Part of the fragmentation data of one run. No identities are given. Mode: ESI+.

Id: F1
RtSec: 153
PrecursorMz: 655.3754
mz_values: [393.0872,525.1808,526.1843,581.2439,582.2463,583.2518,637.3071,638.3095,639.3248,639.9644]
intensity_values: [5.5,10.1,19.7,24.4,64.9,5.8,14.8,100.0,12.9,6.9]

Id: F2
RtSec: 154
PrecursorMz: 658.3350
mz_values: [337.0243,393.0873,394.0902,470.1211,525.1808,526.1848,581.2446,582.2482,638.3109,641.3212]
intensity_values: [9.2,9.2,7.9,6.2,15.2,38.1,21.3,100.0,61.6,10.6]

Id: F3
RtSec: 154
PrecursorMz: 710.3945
mz_values: [74.0977,525.1814,526.1861,581.2464,582.2473,585.2579,638.3082,641.3181,660.2947,710.3912]
intensity_values: [8.7,8.1,24.3,15.4,100.0,12.4,59.9,32.4,6.8,41.9]

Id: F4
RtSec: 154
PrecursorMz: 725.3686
mz_values: [88.1131,89.1161,526.1851,581.2441,582.2463,585.2596,637.3121,638.3108,641.3182,710.3970]
intensity_values: [100.0,17.0,16.0,14.0,63.1,7.8,15.2,38.0,21.3,37.2]

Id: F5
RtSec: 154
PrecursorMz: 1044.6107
mz_values: [391.2841,391.3405,408.3683,581.2385,582.2502,637.3062,654.3328,710.3938,725.4142,1044.6163]
intensity_values: [8.9,4.1,13.7,7.9,1.9,100.0,62.3,1.9,83.6,35.6]

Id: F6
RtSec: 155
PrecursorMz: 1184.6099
mz_values: [119.0852,397.2007,411.1814,531.2744,548.3019,637.3068,654.3328,725.4120,1044.6097,1184.6025]
intensity_values: [2.2,5.0,2.5,100.0,16.4,19.8,8.1,2.9,5.8,55.1]

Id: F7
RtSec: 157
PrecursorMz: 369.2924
mz_values: [133.0843,151.0964,270.2794,282.2783,327.2216,345.2336,347.3163,352.2354,364.3418,369.2965]
intensity_values: [1.9,84.7,8.6,9.6,6.5,2.8,40.7,1.5,29.9,100.0]

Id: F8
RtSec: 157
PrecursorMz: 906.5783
mz_values: [151.0959,270.2801,327.2221,345.2333,347.3170,364.3401,369.2997,581.2359,637.3080,906.5836]
intensity_values: [11.4,78.3,6.9,3.6,21.8,17.9,100.0,6.6,16.8,82.8]

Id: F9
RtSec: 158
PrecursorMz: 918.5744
mz_values: [270.2767,282.2794,347.3162,364.3421,369.2987,525.1808,581.2418,637.3081,906.5781,918.5788]
intensity_values: [40.1,4.6,3.6,3.7,24.6,3.7,22.8,100.0,46.0,75.7]

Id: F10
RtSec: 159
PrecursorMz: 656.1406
mz_values: [337.0251,393.0879,525.1824,527.1875,581.2446,582.2484,583.2508,637.3079,638.3122,639.3130]
intensity_values: [4.2,5.0,14.6,5.7,32.1,8.7,29.0,16.6,6.8,100.0]

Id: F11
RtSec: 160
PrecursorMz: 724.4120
mz_values: [88.1133,695.3613,722.1088,724.4129]
intensity_values: [16.5,37.4,0.7,100.0]

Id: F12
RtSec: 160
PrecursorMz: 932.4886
mz_values: [279.1603,581.2407,637.3060,654.3322,695.3605,724.4131,932.4844]
intensity_values: [1.9,8.2,84.4,44.4,8.2,100.0,9.8]

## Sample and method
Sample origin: Mus musculus
Material: retinal tissue
Genotype: wild type
Time: 1 year old
Data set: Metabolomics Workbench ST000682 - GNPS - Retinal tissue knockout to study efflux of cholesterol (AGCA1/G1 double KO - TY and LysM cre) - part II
